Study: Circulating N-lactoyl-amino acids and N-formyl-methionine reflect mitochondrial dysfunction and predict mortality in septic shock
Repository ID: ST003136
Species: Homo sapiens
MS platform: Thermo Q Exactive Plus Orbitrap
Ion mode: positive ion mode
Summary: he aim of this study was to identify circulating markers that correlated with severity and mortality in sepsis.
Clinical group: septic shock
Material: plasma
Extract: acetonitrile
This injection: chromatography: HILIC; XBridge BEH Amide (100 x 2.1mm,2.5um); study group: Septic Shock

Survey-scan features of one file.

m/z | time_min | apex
811.665 | 1.62 | 1.5e6
774.563 | 1.62 | 1.4e6
199.108 | 1.62 | 1.4e6
398.326 | 1.62 | 1.4e6
904.590 | 1.62 | 1.1e6
673.528 | 1.62 | 1.1e6
207.149 | 1.62 | 9.5e5
731.606 | 1.62 | 8.7e5
776.578 | 1.62 | 6.9e5
786.659 | 1.62 | 6.7e5
149.023 | 1.62 | 6.4e5
627.535 | 1.62 | 5.9e5
809.649 | 1.62 | 5.9e5
497.207 | 1.62 | 5.3e5
428.374 | 1.62 | 4.8e5
77.949 | 1.62 | 4.7e5
78.173 | 1.62 | 4.5e5
206.117 | 1.62 | 4.3e5
757.618 | 1.62 | 4.1e5
783.634 | 1.62 | 3.7e5
466.177 | 1.62 | 3.5e5
86.096 | 1.62 | 3.4e5
279.159 | 1.62 | 3.4e5
887.564 | 1.62 | 3.0e5
647.512 | 1.62 | 3.0e5
189.063 | 1.62 | 2.8e5
75.059 | 1.62 | 2.6e5
297.242 | 1.62 | 2.6e5
880.588 | 1.62 | 2.5e5
717.590 | 1.62 | 2.3e5
819.640 | 1.62 | 2.1e5
87.734 | 1.62 | 1.9e5
237.149 | 1.62 | 1.9e5
322.096 | 1.62 | 1.9e5
332.280 | 1.62 | 1.9e5
430.243 | 1.62 | 1.8e5
78.285 | 1.62 | 1.8e5
143.107 | 1.62 | 1.8e5
800.615 | 1.62 | 1.8e5
380.183 | 1.62 | 1.6e5
